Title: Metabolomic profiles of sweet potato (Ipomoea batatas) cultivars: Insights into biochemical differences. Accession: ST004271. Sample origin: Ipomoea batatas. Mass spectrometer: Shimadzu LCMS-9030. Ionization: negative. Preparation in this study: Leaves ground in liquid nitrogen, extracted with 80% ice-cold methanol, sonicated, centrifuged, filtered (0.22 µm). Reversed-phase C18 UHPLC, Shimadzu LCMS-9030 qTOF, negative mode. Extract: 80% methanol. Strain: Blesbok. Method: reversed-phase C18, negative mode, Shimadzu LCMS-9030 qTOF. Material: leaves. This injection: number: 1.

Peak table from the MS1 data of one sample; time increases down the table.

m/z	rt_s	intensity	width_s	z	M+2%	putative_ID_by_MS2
577.626	402	4.4e3	2	-	-
578.648	402	3.8e3	3	-	-
578.934	403	5.3e3	13	-	-
578.762	403	3.9e3	15	1	-
577.776	404	8.4e3	15	3	-
577.920	404	7.8e3	14	-	-
577.866	404	7.5e3	16	-	-
579.021	404	5.8e3	15	-	-
578.904	404	5.0e3	15	-	-
579.907	404	4.4e3	3	-	-
579.417	404	4.1e3	18	-	-
578.398	404	6.2e3	3	3	-
529.303	404	1.7e4	7	-	-	C27H45O10-
693.200	404	1.1e4	7	1	18
578.081	404	8.9e3	7	-	-
577.838	404	8.0e3	10	3	-
578.823	404	6.7e3	13	-	-
629.229	404	4.7e3	6	1	-
578.590	404	4.4e3	14	2	-
577.618	404	7.9e3	5	3	-
579.847	404	4.4e3	4	-	-
577.807	405	8.4e3	15	-	-
578.620	405	4.7e3	15	3	-
578.449	405	8.1e3	15	3	-
577.895	405	7.9e3	13	-	-
577.746	405	7.3e3	14	-	-
577.715	405	5.1e3	13	-	-
579.055	405	5.1e3	16	1	-
530.306	405	4.8e3	7	-	-
578.221	405	8.2e3	14	-	-
577.579	405	7.6e3	16	-	-
577.691	405	7.2e3	8	3	-
577.657	405	6.5e3	14	-	-
577.271	405	6.6e5	20	1	23
677.196	405	1.7e4	6	1	26
578.137	405	1.3e4	15	-	-
577.486	405	8.5e3	13	-	-
577.973	405	6.4e3	14	2	-
579.158	405	4.9e3	15	-	-
578.195	406	8.1e3	15	3	-
578.051	406	8.0e3	15	-	-
578.989	406	6.7e3	13	-	-
579.871	406	3.9e3	3	-	-
595.281	406	9.6e3	11	1	-
577.544	406	5.7e3	6	-	-
578.702	406	5.0e3	15	-	-
577.999	406	8.4e3	14	2	-
579.442	406	4.8e3	14	-	-
593.275	406	1.3e5	11	-	-	LPI 18:3, C27H47O12P [M-H]-
577.516	406	5.0e3	17	-	-
594.278	407	4.1e4	11	-	-
593.421	408	4.0e3	3	-	-
593.414	409	5.1e3	1	-	-
561.329	409	3.9e4	5	-	-
553.270	411	1.0e4	18	-	-	C25H45O11S-
578.424	411	6.8e3	19	-	-
579.392	411	6.1e3	16	-	-
578.394	412	5.0e3	7	-	-
577.626	412	5.9e3	8	-	-
699.383	413	2.1e4	6	1	11
576.204	413	6.3e3	7	-	-
476.279	413	4.4e4	6	1	-
474.264	413	2.8e4	9	1	-
574.189	413	7.7e3	7	1	-
503.243	413	4.8e3	10	-	-	LPG 18:4, C24H41O9P [M-H]-
554.274	415	4.4e3	9	-	-
577.546	416	6.4e3	5	-	-
551.300	416	5.5e3	7	-	-
693.200	417	3.9e3	6	1	-
506.262	418	5.2e3	8	-	-
593.275	418	1.4e5	8	1	7
505.258	418	1.8e4	8	-	-	LPG 18:3, C24H43O9P [M-H]-
504.311	420	2.4e4	9	-	-	C25H47NO7P-
432.225	421	1.4e4	13	-	-
661.262	421	4.4e3	9	1	-
499.269	421	9.4e3	7	-	-
577.184	421	4.9e3	2	-	-
431.221	422	5.6e4	12	-	-
725.398	422	6.7e3	6	1	-
443.221	422	3.2e4	12	1	-	C22H36O7P-
577.416	423	4.8e3	5	-	-
505.307	424	1.4e4	14	1	6
636.262	425	8.4e3	7	-	-
632.319	425	6.3e3	7	-	-
650.278	425	5.4e3	8	1	-
564.332	425	1.2e5	7	1	-	LPC 18:2, C26H50NO7P [M+HCOO]-
554.303	425	7.0e3	8	-	-
520.269	426	3.9e4	7	1	-	C24H43NO9P-
637.265	426	3.8e3	8	1	-
566.338	426	7.5e3	8	-	-
537.329	428	7.9e3	5	1	8
579.167	430	6.9e3	3	-	-
596.454	431	5.4e3	2	-	-
595.179	431	7.3e3	2	-	-
580.432	431	3.8e3	2	-	-
695.216	432	5.8e3	7	-	-
595.290	432	3.8e5	11	1	8
311.169	432	1.7e4	15	-	-	C17H27O3S-
579.450	434	4.4e3	6	-	-
598.299	434	5.5e3	10	-	-
595.449	434	5.3e3	4	-	-
664.281	435	5.4e3	9	-	-
582.289	435	4.3e3	11	-	-
596.433	435	4.3e3	1	-	-
595.164	436	6.3e3	4	-	-
596.455	436	4.5e3	4	-	-
663.278	436	1.6e4	9	-	-
647.273	437	8.4e3	9	-	-
563.345	437	6.7e3	4	-	-
580.432	437	4.4e3	3	-	-
579.286	437	1.6e5	11	1	11
425.149	437	6.1e3	3	-	-
377.143	438	2.5e4	4	1	10
819.529	438	6.4e3	17	1	17
100.933	438	3.9e3	6	-	-
421.228	438	7.2e3	6	1	-
566.347	438	6.7e3	6	1	8
638.366	438	1.2e4	4	1	19
115.920	438	5.4e3	11	-	-
396.117	438	7.8e3	5	1	34
439.248	438	5.6e3	4	1	-
544.267	438	3.8e3	4	-	-
481.391	439	4.9e3	2	-	-
445.386	439	4.0e3	2	-	-
476.279	439	1.4e5	7	1	5	C23H43NO7P-
507.274	440	3.5e4	8	1	7
277.218	440	1.1e4	11	1	-
433.237	440	1.1e5	7	1	5
595.437	440	5.2e3	3	-	-
293.179	441	5.6e3	7	-	-
576.205	441	1.3e4	7	-	-
513.225	441	1.0e4	15	1	8	C23H39NaO9P-
476.410	441	4.6e3	5	-	-
579.190	441	4.4e3	8	1	-
913.464	441	3.9e3	7	-	-
277.156	441	1.3e4	5	-	-
577.207	441	5.3e3	7	1	-
446.240	442	1.6e5	15	-	-
880.485	442	4.2e3	7	1	-
595.171	442	4.4e3	3	-	-
545.163	442	6.2e4	10	1	12
891.482	442	1.3e4	8	1	16	C44H77O14P2-
879.482	442	8.2e3	7	-	-
949.486	442	6.6e3	7	1	16
445.237	443	5.2e5	17	-	-	C22H38O7P-
447.243	443	3.1e4	15	-	-
985.506	443	3.9e3	5	1	18
564.137	443	4.3e3	18	-	-
915.503	443	6.2e3	7	1	19
445.786	443	3.9e3	7	-	-
481.350	443	3.8e3	3	2	-
927.503	444	5.9e3	6	-	-
963.524	444	1.6e4	6	1	16	C44H85O18P2-
958.545	444	5.6e3	5	1	20
556.442	445	4.6e3	4	-	-
277.154	446	1.3e4	10	-	-
448.246	446	4.5e3	15	-	-
555.286	447	4.5e5	15	1	12	C25H47O11S-
482.387	447	4.6e3	11	-	-
571.290	449	1.2e4	8	1	8	LPI 16:0, C25H49O12P [M-H]-
623.273	449	7.0e3	16	-	-
555.179	449	1.3e4	1	-	-
605.242	449	4.9e3	7	1	12
566.348	450	6.3e3	7	1	-
877.404	450	4.3e3	9	-	-
407.221	450	6.0e3	15	1	-
555.446	451	7.9e3	5	-	-
555.165	451	1.8e4	5	-	-
556.433	451	4.3e3	2	-	-
481.412	451	6.2e3	2	-	-
325.185	452	1.8e4	13	1	9
459.253	453	1.3e4	13	1	-
481.174	453	4.5e3	2	-	-
927.503	454	5.4e3	7	1	-
963.525	454	2.6e4	8	1	-	C44H85O18P2-
556.156	454	4.6e3	3	-	-
985.507	454	6.1e3	9	1	-
481.258	455	4.9e5	13	1	-	LPG 16:1, C22H43O9P [M-H]-
581.184	456	5.8e4	9	1	-
556.416	456	5.2e3	3	-	-
600.158	456	3.8e3	8	1	-
445.387	456	3.8e3	12	-	-
379.159	456	5.9e3	5	1	11
398.133	457	3.8e3	6	1	44
550.249	457	4.0e3	11	-	-
549.246	458	1.4e4	12	-	-
452.279	459	4.3e3	10	1	-
583.197	460	2.0e4	5	1	14
965.538	460	1.4e4	5	1	-
555.172	460	7.0e3	3	-	-
987.521	460	4.2e3	6	1	-
581.451	460	3.9e3	1	-	-
967.552	460	5.4e3	5	-	-
445.364	460	4.2e3	9	-	-
483.273	461	2.5e5	9	1	5
445.360	461	4.0e3	1	-	-
571.290	462	8.5e3	8	-	-	LPI 16:0, C25H49O12P [M-H]-
481.412	462	6.5e3	3	-	-
581.301	463	1.5e5	9	1	12
597.306	464	2.3e4	7	1	9	LPI 18:1, C27H51O12P [M-H]-
555.429	464	4.1e3	1	-	-
551.261	464	6.8e3	8	-	-
547.305	465	4.3e4	9	1	-
447.381	465	4.8e3	1	-	-
685.483	465	4.8e3	27	-	-	C38H70O8P-
581.446	466	5.2e3	2	-	-
481.391	466	5.0e3	4	-	-
435.252	468	6.3e3	8	-	-
953.516	468	3.9e3	12	-	-
483.399	468	4.5e3	2	1	-
516.244	469	5.4e3	30	-	-
530.175	469	4.3e3	10	-	-
545.183	469	5.0e3	12	-	-
448.140	470	4.8e3	3	-	-
548.181	470	3.2e4	12	-	-
566.152	470	8.4e3	20	1	-
547.178	471	8.5e4	12	-	-
549.181	471	1.1e4	12	1	9
421.362	471	5.0e3	4	-	-
280.173	471	4.9e3	4	-	-
447.898	471	4.0e3	18	-	-
447.919	471	5.2e3	18	-	-
448.591	472	4.2e3	21	-	-
447.824	472	6.6e3	12	-	-
447.966	472	5.8e3	12	-	-
917.495	472	2.0e4	17	1	-
447.726	472	8.2e3	18	-	-
448.391	472	6.0e3	18	-	-
447.698	472	8.1e3	8	-	-
447.672	472	5.4e3	13	-	-
545.230	472	4.3e3	15	-	-
448.089	473	4.7e3	21	-	-
448.014	473	6.4e3	10	2	-
448.217	473	5.6e3	19	-	-
448.067	473	4.5e3	6	-	-
447.253	473	6.5e5	27	1	8
279.168	473	2.7e4	18	1	-
447.852	473	6.9e3	10	3	-
448.041	473	6.0e3	18	2	-
448.164	473	4.5e3	11	2	-
448.741	473	4.3e3	13	-	-
448.645	473	4.1e3	20	-	-
447.558	473	7.7e3	13	-	-
448.823	473	4.0e3	13	-	-
279.233	474	1.4e4	18	1	-
448.116	474	5.5e3	12	-	-
447.991	474	5.2e3	10	1	-
447.803	474	6.7e3	20	-	-
448.717	474	4.5e3	20	2	-
448.765	474	4.0e3	19	-	-
447.870	475	5.3e3	18	-	-
447.776	475	6.3e3	2	-	-
448.619	475	4.4e3	20	2	-
478.295	476	7.1e3	14	-	-	C23H45NO7P-
280.173	476	5.5e3	4	-	-
448.144	476	4.7e3	8	-	-
447.467	478	4.7e3	3	-	-
959.598	478	5.6e3	8	-	-
619.258	479	9.0e3	5	1	11
515.240	479	1.9e4	31	-	-
447.621	481	5.2e3	4	-	-
339.200	481	2.6e4	8	1	-
447.991	481	4.3e3	3	-	-
896.517	482	2.6e4	5	1	-
447.698	482	6.6e3	2	-	-
448.691	482	4.6e3	21	1	18
448.013	482	5.6e3	3	-	-
447.594	482	5.1e3	12	-	-
895.513	482	5.2e4	5	-	-
871.504	482	3.9e3	7	-	-
280.175	483	4.3e3	3	-	-
909.530	483	4.0e3	5	-	-
461.268	483	4.2e4	8	1	6	C23H42O7P-
869.498	483	2.8e4	7	1	-
448.142	484	4.1e3	6	1	-
522.165	484	5.6e3	22	-	-
891.480	485	8.1e3	22	1	-
421.372	485	6.0e3	2	-	-
521.163	486	1.7e4	21	-	-
843.482	486	6.1e3	7	1	15	C40H77O14P2-
421.237	486	3.4e5	23	1	-	C20H38O7P-
443.248	486	2.2e4	6	1	-
447.184	487	4.7e3	1	-	-
479.225	487	4.6e3	6	-	-
489.225	487	9.4e3	16	-	-
421.381	489	4.4e3	25	-	-
591.263	490	2.9e4	8	1	-
403.286	492	5.2e3	8	1	-
447.402	493	6.4e3	4	-	-
447.387	499	5.0e3	2	-	-
523.178	500	4.1e3	9	1	-
255.175	501	4.1e3	3	-	-
423.253	501	2.0e5	11	1	4
491.240	501	1.1e4	18	1	6	C21H41NaO9P-
383.190	515	7.7e3	7	1	-
449.268	518	1.7e5	17	1	-
517.256	518	1.3e4	12	1	7	C23H43NaO9P-
815.501	522	5.9e3	33	-	-
707.468	523	4.6e3	85	-	-	C40H68O8P-
409.312	534	2.6e4	5	1	5
473.284	536	2.4e4	13	-	-	C28H42O4P-
474.287	537	7.1e3	14	-	-
605.278	537	1.2e4	6	-	-
606.282	538	5.3e3	6	1	-
431.318	542	2.2e4	7	1	7
475.285	544	8.4e3	12	1	-
535.387	549	4.0e3	132	-	-
457.333	553	4.8e3	7	1	-
619.423	559	9.0e3	9	1	14
387.291	562	6.5e3	7	1	-
355.322	566	9.1e3	7	1	-
413.307	574	4.2e3	6	1	-
607.423	574	5.6e3	8	1	10
457.373	583	3.9e3	66	1	-
831.505	590	5.4e3	25	-	-
683.467	593	7.6e3	67	-	-	C38H69O8P [M-H]-
477.300	601	4.6e3	14	-	-
621.439	602	1.4e4	12	-	-
611.410	602	7.4e3	9	-	-
622.442	603	5.6e3	14	-	-
981.582	609	3.1e4	8	1	21
971.553	609	6.5e3	8	1	52
935.576	609	4.2e3	8	1	27
585.330	613	7.1e3	10	1	-
751.517	620	4.1e3	15	-	-
713.542	620	1.0e4	14	-	-
759.548	620	2.5e4	14	-	-
844.491	620	1.6e4	13	1	25
826.532	620	4.7e3	13	1	-
748.515	621	2.4e4	14	1	43
712.539	621	2.1e4	14	-	-	C40H74NO9-
758.544	621	5.2e4	14	-	-	C41H76NO11-
760.550	621	6.9e3	14	1	-
685.482	633	5.3e3	93	-	-	C38H70O8P-
709.483	663	4.1e3	25	-	-
336.859	706	5.4e3	20	-	-
190.928	707	8.6e3	31	-	-
308.864	709	7.6e3	19	-	-
146.938	710	6.1e3	28	-	-
